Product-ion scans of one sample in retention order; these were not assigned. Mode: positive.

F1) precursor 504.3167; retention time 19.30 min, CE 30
74.0962 / 224;
88.1118 / 1000;
102.1272 / 349;
260.8430 / 252

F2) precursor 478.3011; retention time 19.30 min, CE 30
59.0603 / 20;
88.1119 / 1000;
102.1274 / 16;
202.1208 / 17;
222.7881 / 15

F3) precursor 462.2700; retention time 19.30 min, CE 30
59.0604 / 202;
88.1117 / 1000;
102.1275 / 321;
431.8586 / 179

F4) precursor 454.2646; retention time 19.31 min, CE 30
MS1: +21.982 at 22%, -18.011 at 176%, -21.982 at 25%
72.1418 / 553;
88.1120 / 1000;
115.7699 / 506;
119.9578 / 519;
168.8259 / 636

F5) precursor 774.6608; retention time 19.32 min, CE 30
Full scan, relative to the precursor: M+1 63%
95.0849 / 391;
97.1018 / 360;
121.1018 / 364;
136.1038 / 291;
184.0740 / 1000;
398.1523 / 311;
465.4611 / 309;
479.4061 / 368;
491.4207 / 418;
517.4294 / 388;
531.4409 / 816

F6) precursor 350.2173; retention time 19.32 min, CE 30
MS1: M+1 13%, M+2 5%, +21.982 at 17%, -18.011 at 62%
61.1832 / 820;
69.7243 / 875;
78.5398 / 842;
91.6102 / 958;
100.2061 / 964;
178.5204 / 875;
209.3999 / 848;
215.3441 / 1000;
278.0328 / 927;
278.6302 / 862

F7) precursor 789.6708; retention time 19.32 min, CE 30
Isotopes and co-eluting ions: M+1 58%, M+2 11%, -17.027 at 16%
133.0852 / 363;
184.0737 / 1000;
193.1103 / 238;
389.3621 / 273;
440.5179 / 271;
536.6314 / 263;
789.6736 / 259

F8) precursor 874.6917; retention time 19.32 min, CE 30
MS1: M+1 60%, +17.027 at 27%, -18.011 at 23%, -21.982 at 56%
95.0850 / 762;
105.9746 / 564;
133.1014 / 556;
184.0734 / 1000;
219.8255 / 671

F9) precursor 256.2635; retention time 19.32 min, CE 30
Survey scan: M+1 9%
90.0902 / 102;
97.0638 / 99;
140.8949 / 89;
194.0088 / 103;
215.7462 / 103;
256.2633 / 1000

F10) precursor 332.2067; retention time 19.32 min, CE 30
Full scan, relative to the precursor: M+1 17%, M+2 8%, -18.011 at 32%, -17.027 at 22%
58.6132 / 439;
70.9844 / 421;
82.2989 / 480;
88.1116 / 1000;
181.9654 / 363

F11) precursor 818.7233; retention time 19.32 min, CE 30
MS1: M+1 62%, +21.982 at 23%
88.1119 / 1000;
95.0044 / 84;
110.9954 / 96;
132.9299 / 98;
166.9354 / 97;
184.0727 / 454;
238.8403 / 99;
270.7065 / 91;
338.6766 / 99;
467.9672 / 88

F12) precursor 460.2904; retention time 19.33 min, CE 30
88.1118 / 977;
102.1280 / 443;
111.0347 / 280;
119.0853 / 1000;
159.0651 / 867;
383.3170 / 824

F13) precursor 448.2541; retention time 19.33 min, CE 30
74.0968 / 134;
75.8976 / 102;
88.1118 / 1000;
195.9370 / 92;
201.8908 / 93;
201.9865 / 93;
253.8445 / 92;
285.7179 / 96;
293.8515 / 127

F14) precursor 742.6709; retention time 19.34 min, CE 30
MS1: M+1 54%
95.4503 / 900;
125.6267 / 770;
155.9722 / 1000;
171.1171 / 857

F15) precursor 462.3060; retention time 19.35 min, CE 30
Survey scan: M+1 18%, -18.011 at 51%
88.1121 / 1000;
102.1274 / 386;
219.7116 / 168

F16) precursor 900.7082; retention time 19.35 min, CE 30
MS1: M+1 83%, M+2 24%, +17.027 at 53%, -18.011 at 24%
95.0858 / 1000;
103.0353 / 834;
118.9658 / 741;
135.1500 / 728;
157.1023 / 839;
171.0715 / 796;
184.0749 / 978;
246.2965 / 712;
587.5062 / 927

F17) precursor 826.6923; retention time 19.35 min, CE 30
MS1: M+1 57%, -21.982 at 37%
111.6721 / 772;
163.6549 / 913;
184.0726 / 824;
228.5280 / 1000

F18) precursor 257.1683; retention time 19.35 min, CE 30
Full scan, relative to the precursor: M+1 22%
84.1161 / 166;
115.9814 / 131;
135.1256 / 127;
162.0440 / 146;
257.1671 / 1000

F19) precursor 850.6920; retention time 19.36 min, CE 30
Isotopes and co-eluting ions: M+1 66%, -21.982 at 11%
91.0543 / 489;
95.0856 / 1000;
109.1018 / 519;
111.0640 / 389;
121.1009 / 694;
131.0853 / 441;
133.1005 / 423;
184.0730 / 370;
486.0210 / 344;
500.7365 / 364;
531.4440 / 515

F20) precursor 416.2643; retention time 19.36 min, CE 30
74.0968 / 508;
88.1120 / 1000;
102.1275 / 533;
384.7116 / 285

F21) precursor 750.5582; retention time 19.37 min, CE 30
81.0701 / 39;
82.9226 / 25;
88.1119 / 1000;
95.0857 / 47;
95.9046 / 30;
109.1007 / 30;
121.1017 / 35;
135.1166 / 39;
491.4064 / 32;
492.4157 / 71;
493.4146 / 65;
505.4251 / 33;
506.4287 / 105;
507.4298 / 51

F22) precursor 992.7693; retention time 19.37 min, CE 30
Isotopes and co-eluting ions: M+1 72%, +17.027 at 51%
196.0414 / 852;
282.2797 / 1000;
425.3872 / 894;
644.7670 / 938;
759.1329 / 853

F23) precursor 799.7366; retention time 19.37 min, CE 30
87.0888 / 285;
95.0854 / 323;
102.1275 / 839;
180.9088 / 303;
184.0735 / 1000;
329.7218 / 317;
514.4948 / 284;
533.4571 / 371;
534.4559 / 578;
717.6523 / 406

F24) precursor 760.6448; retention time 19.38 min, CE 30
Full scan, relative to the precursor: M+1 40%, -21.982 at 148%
88.1117 / 470;
89.0600 / 492;
121.1018 / 598;
133.1014 / 570;
184.0723 / 450;
296.7163 / 445;
503.4110 / 1000;
519.4376 / 793;
531.4304 / 550

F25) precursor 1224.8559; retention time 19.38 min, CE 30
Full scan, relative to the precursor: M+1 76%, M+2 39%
184.0750 / 933;
329.2073 / 887;
621.9112 / 859;
936.8290 / 947;
1089.1281 / 1000

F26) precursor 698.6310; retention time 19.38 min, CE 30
83.0853 / 430;
95.0857 / 573;
97.1014 / 682;
109.1017 / 631;
175.1491 / 333;
254.7787 / 321;
285.2218 / 660;
303.2321 / 889;
304.2351 / 609;
439.3812 / 792;
523.4713 / 1000;
680.6895 / 672;
698.6223 / 955

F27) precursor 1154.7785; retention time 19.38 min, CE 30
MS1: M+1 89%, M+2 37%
133.0646 / 1000;
262.8470 / 521;
784.4072 / 564

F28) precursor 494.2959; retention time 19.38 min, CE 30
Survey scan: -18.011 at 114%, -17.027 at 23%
59.0606 / 554;
59.4950 / 347;
88.1117 / 568;
93.6542 / 454;
102.1273 / 1000;
114.4990 / 417

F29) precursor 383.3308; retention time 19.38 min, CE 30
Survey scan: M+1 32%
55.9737 / 182;
88.1115 / 338;
114.9645 / 217;
277.1871 / 180;
383.3285 / 1000

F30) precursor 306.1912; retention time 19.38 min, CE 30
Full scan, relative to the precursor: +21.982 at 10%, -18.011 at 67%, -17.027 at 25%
75.0532 / 1000;
157.3953 / 961

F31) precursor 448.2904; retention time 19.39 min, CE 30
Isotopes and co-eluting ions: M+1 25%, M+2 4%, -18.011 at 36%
59.0602 / 124;
88.1119 / 1000;
96.2763 / 79;
102.1281 / 102;
350.4789 / 117;
366.6328 / 76

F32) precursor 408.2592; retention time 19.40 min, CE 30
88.1119 / 1000;
89.0596 / 915;
97.0650 / 979;
264.7636 / 790

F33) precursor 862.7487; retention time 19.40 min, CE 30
91.0540 / 487;
93.0699 / 432;
95.0857 / 906;
109.1011 / 731;
119.0853 / 474;
121.1017 / 471;
145.1019 / 408;
159.1175 / 366;
161.1314 / 441;
184.0731 / 536;
203.1819 / 370;
257.2123 / 473;
543.4442 / 541;
549.4898 / 1000

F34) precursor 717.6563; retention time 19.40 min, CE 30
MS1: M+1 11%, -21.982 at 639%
130.1410 / 34;
131.8740 / 37;
133.0860 / 56;
717.6581 / 1000

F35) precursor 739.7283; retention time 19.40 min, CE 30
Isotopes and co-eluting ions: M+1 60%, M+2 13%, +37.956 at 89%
140.9777 / 638;
205.8142 / 713;
250.2534 / 1000;
478.5439 / 648;
522.6164 / 722;
609.3330 / 629

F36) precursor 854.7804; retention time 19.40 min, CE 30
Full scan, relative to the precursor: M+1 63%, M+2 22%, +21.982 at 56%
102.0049 / 538;
184.0734 / 1000;
251.1140 / 552;
276.8673 / 640;
624.0812 / 659

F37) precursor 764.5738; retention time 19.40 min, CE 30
91.6793 / 43;
102.1274 / 1000;
208.7076 / 36;
483.6884 / 40

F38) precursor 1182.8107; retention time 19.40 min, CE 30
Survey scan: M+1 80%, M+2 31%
155.4594 / 908;
243.3555 / 801;
449.7889 / 894;
973.2108 / 1000

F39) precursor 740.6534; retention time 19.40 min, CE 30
175.4058 / 866;
448.9486 / 967;
700.9436 / 808;
706.0890 / 1000

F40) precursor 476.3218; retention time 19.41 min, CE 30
63.4916 / 296;
64.7321 / 325;
72.5756 / 304;
76.5815 / 363;
88.1117 / 1000;
102.1277 / 618;
250.2526 / 313

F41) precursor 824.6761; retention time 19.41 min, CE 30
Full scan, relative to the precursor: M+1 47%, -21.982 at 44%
184.0732 / 1000;
216.0317 / 498;
469.8461 / 527;
511.1213 / 506

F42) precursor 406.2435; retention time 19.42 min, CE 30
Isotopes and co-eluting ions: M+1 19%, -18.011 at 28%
61.9644 / 241;
88.1120 / 1000;
102.1282 / 326;
123.0795 / 214;
128.8819 / 244;
138.0587 / 256;
217.9274 / 208

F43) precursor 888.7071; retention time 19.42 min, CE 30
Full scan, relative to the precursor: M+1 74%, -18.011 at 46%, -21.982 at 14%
95.0859 / 876;
105.0700 / 568;
119.0856 / 587;
121.1016 / 613;
131.0860 / 477;
184.0742 / 1000;
569.4608 / 997;
735.2456 / 544

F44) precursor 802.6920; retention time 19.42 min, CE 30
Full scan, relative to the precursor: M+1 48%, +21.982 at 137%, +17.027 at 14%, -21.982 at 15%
88.9037 / 527;
101.9285 / 468;
106.0764 / 468;
107.0841 / 503;
184.0733 / 1000

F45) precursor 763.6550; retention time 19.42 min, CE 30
97.8094 / 36;
102.1275 / 1000;
301.0696 / 36

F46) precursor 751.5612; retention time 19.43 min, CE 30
81.5918 / 34;
88.1119 / 1000;
88.1601 / 38;
96.7681 / 34;
161.2390 / 41;
239.2615 / 37;
262.0816 / 40

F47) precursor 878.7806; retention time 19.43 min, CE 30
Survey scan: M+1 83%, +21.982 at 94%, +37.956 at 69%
184.0746 / 1000;
455.8285 / 889;
762.4652 / 903;
807.5643 / 870

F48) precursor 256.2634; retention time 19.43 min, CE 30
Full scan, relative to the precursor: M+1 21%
88.0522 / 92;
129.0560 / 102;
173.8461 / 113;
194.0065 / 112;
256.2631 / 1000

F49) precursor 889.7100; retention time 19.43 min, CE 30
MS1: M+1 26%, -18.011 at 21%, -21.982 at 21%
95.0853 / 625;
108.0233 / 535;
109.1015 / 514;
139.8671 / 572;
184.0727 / 680;
313.6805 / 530;
587.5035 / 1000;
603.5321 / 555

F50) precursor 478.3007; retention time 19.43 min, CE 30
88.1119 / 1000;
218.8378 / 13;
414.6561 / 13;
461.6765 / 15

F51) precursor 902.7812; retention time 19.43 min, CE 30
95.0854 / 690;
107.0854 / 751;
117.0696 / 734;
119.0857 / 770;
121.1010 / 586;
131.0860 / 1000;
133.1015 / 665;
145.1009 / 650;
159.1170 / 848;
201.1652 / 680;
297.2435 / 500;
582.4625 / 970;
583.4636 / 557;
817.6184 / 807

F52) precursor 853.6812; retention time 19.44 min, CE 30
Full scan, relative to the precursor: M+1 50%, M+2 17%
120.5928 / 876;
124.5636 / 807;
184.0741 / 985;
270.0703 / 851;
853.6900 / 1000

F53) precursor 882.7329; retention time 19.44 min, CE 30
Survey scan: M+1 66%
144.0821 / 558;
365.2022 / 707;
839.1202 / 702;
882.7232 / 1000

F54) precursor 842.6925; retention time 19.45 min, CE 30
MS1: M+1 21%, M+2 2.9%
101.0322 / 783;
109.9526 / 739;
187.8040 / 670;
197.0818 / 1000;
255.9978 / 745;
305.7448 / 690;
703.6530 / 767

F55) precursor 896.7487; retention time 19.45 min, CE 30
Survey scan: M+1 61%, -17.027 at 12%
102.1275 / 1000;
140.9446 / 56;
239.0653 / 56;
474.2519 / 54;
896.7435 / 283

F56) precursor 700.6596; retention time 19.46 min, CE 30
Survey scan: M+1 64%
73.9264 / 396;
88.1130 / 381;
105.0001 / 640;
133.1007 / 475;
197.0809 / 1000;
248.8382 / 403;
461.8211 / 395

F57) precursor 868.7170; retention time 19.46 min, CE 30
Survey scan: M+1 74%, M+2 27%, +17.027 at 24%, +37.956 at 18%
133.0762 / 1000;
184.0742 / 754;
223.1593 / 526;
854.1309 / 512;
868.7139 / 669

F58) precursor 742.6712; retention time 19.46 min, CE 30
93.8716 / 931;
266.8978 / 986;
638.4304 / 1000

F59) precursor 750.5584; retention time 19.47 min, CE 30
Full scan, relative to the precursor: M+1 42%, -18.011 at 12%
88.1119 / 1000;
95.0859 / 25;
121.1010 / 33;
165.9278 / 23;
209.0949 / 24;
297.2453 / 28;
468.4972 / 25;
492.4114 / 34;
506.4272 / 39;
553.1624 / 31;
569.9180 / 24

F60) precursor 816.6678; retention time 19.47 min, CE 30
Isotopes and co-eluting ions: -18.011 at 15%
96.1030 / 454;
184.0735 / 777;
197.0812 / 1000;
198.0838 / 517;
255.9408 / 377;
653.3236 / 397

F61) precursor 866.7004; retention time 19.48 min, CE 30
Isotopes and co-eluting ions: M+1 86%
147.9925 / 989;
375.0583 / 917;
432.3556 / 945;
702.2087 / 1000

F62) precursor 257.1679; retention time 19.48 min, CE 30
52.3314 / 151;
53.7053 / 151;
54.4258 / 159;
116.1572 / 177;
164.6780 / 174;
187.2706 / 165;
257.1673 / 1000

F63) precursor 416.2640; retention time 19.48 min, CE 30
74.0967 / 176;
88.1118 / 1000;
102.1277 / 334;
119.0873 / 156

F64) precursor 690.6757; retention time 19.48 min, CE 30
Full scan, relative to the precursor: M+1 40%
88.1127 / 1000;
95.3061 / 603;
131.1946 / 753;
184.0736 / 734

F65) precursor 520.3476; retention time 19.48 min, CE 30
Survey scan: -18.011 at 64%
88.1120 / 1000;
102.1279 / 693;
160.8331 / 241;
249.8155 / 237

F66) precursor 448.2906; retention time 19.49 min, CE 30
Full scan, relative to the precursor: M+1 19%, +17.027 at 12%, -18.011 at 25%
68.6880 / 105;
80.1680 / 94;
88.1119 / 1000;
104.7121 / 91;
153.9074 / 101;
274.8272 / 97

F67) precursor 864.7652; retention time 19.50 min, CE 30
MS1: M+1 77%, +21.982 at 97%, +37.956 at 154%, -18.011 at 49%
95.0855 / 604;
109.1004 / 665;
121.1011 / 649;
184.0736 / 1000;
389.6609 / 534;
452.0294 / 536;
561.4832 / 671

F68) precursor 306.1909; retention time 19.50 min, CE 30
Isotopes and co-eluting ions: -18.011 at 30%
55.3736 / 1000;
57.7180 / 993

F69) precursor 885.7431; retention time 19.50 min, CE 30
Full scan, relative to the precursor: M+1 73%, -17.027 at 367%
103.5231 / 494;
119.3887 / 507;
152.9322 / 508;
184.0731 / 1000;
385.8288 / 593

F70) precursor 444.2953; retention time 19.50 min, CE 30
61.7279 / 190;
86.3347 / 223;
88.1117 / 1000;
102.1277 / 437;
204.9224 / 201

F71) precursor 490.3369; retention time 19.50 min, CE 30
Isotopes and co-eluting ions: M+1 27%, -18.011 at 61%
59.0606 / 385;
63.5354 / 137;
88.1118 / 1000;
88.6965 / 161;
108.4369 / 166;
132.7548 / 161;
236.0893 / 154

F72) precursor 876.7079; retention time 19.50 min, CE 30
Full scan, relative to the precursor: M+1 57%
93.0709 / 558;
95.0857 / 604;
105.0698 / 436;
119.0861 / 635;
145.1028 / 508;
149.1328 / 445;
152.8165 / 451;
153.8296 / 456;
184.0740 / 591;
308.9533 / 405;
557.4580 / 505;
563.5018 / 1000

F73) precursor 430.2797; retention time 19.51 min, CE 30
88.1119 / 1000;
102.1277 / 349;
224.1338 / 211

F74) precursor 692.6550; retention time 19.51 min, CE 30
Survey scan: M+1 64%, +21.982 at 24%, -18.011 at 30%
88.1119 / 1000;
102.1277 / 833;
132.8777 / 563;
254.8662 / 594;
315.9081 / 654;
387.1610 / 683;
488.1998 / 523

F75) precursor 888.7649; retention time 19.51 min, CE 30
95.0853 / 892;
107.0860 / 651;
109.1013 / 501;
117.0703 / 659;
121.1014 / 540;
131.0857 / 573;
133.1015 / 640;
145.1006 / 545;
157.1011 / 498;
184.0732 / 674;
283.2274 / 930;
569.4585 / 550;
573.4939 / 540;
575.5025 / 1000

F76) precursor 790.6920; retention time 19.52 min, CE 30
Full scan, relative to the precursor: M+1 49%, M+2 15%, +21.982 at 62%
184.0735 / 1000;
264.1290 / 629;
410.0797 / 822;
771.5563 / 705

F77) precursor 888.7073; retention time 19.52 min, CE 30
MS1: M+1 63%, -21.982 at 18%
93.0699 / 1000;
95.0854 / 673;
96.9215 / 501;
105.0699 / 562;
107.0854 / 697;
117.0706 / 509;
119.0857 / 890;
131.0854 / 991;
133.1007 / 619;
143.1811 / 529;
145.1016 / 693;
184.0723 / 832;
569.4547 / 835;
575.4952 / 808

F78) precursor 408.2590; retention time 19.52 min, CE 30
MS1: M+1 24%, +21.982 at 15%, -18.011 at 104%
88.1116 / 555;
119.8532 / 509;
133.0856 / 662;
155.8793 / 507;
195.1226 / 1000

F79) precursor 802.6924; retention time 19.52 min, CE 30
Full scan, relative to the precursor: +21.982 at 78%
184.0734 / 1000;
291.2003 / 324;
402.4098 / 295;
787.2634 / 349

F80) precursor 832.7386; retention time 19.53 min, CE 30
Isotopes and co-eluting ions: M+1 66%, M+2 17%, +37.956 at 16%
88.1055 / 236;
88.1122 / 1000;
102.1282 / 397;
184.0736 / 740;
298.9137 / 253;
337.8105 / 230

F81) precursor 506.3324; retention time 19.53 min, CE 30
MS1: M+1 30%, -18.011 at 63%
69.2153 / 149;
82.7680 / 121;
88.1119 / 1000;
100.1771 / 124;
102.1277 / 213;
114.4778 / 123;
133.7599 / 130;
262.0032 / 129;
291.3672 / 147

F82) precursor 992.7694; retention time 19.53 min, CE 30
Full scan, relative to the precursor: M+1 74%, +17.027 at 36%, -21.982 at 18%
117.0510 / 769;
165.8310 / 695;
429.1172 / 815;
920.2922 / 1000

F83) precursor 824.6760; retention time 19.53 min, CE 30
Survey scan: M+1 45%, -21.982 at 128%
95.0853 / 683;
107.0854 / 878;
184.0747 / 846;
381.2739 / 772;
533.4611 / 1000

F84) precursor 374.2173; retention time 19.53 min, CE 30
70.5013 / 234;
85.4655 / 227;
88.1117 / 1000;
120.8649 / 196;
199.5743 / 217;
232.5772 / 235

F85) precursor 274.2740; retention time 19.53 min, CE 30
116.0271 / 121;
211.1314 / 159;
221.8762 / 129;
239.1265 / 154;
274.2729 / 1000

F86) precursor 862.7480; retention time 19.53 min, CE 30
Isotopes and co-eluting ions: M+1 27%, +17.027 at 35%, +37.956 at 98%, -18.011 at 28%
90.3557 / 688;
101.6818 / 670;
169.1010 / 806;
184.0738 / 1000;
186.4450 / 709;
186.5860 / 701;
270.9040 / 632

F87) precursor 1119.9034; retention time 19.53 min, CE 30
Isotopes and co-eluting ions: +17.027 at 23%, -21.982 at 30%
204.0638 / 697;
530.1213 / 764;
625.5259 / 1000

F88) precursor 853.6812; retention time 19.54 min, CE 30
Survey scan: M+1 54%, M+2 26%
245.9451 / 894;
620.2786 / 956;
834.6949 / 1000

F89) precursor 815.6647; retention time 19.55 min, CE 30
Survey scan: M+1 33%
102.8536 / 318;
135.1166 / 360;
184.0740 / 1000;
452.1693 / 343

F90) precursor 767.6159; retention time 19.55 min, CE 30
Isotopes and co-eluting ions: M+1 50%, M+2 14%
102.1274 / 196;
169.1730 / 92;
184.0730 / 149;
519.4390 / 117;
636.5027 / 96;
767.6166 / 1000

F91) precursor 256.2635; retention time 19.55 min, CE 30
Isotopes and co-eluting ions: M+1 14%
56.3738 / 87;
100.8426 / 87;
194.0102 / 151;
256.2637 / 1000

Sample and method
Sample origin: Caenorhabditis elegans
MS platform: Thermo Orbitrap ID-X Tribrid
Study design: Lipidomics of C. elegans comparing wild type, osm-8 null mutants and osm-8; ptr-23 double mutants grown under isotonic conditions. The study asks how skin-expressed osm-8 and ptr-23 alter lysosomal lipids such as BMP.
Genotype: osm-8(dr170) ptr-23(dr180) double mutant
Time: day 1 adult
Method: positive mode lipidomics, C18
Medium: NGM plates with OP50, 51 mM NaCl
Material: whole worms (day 1 adults)
Title: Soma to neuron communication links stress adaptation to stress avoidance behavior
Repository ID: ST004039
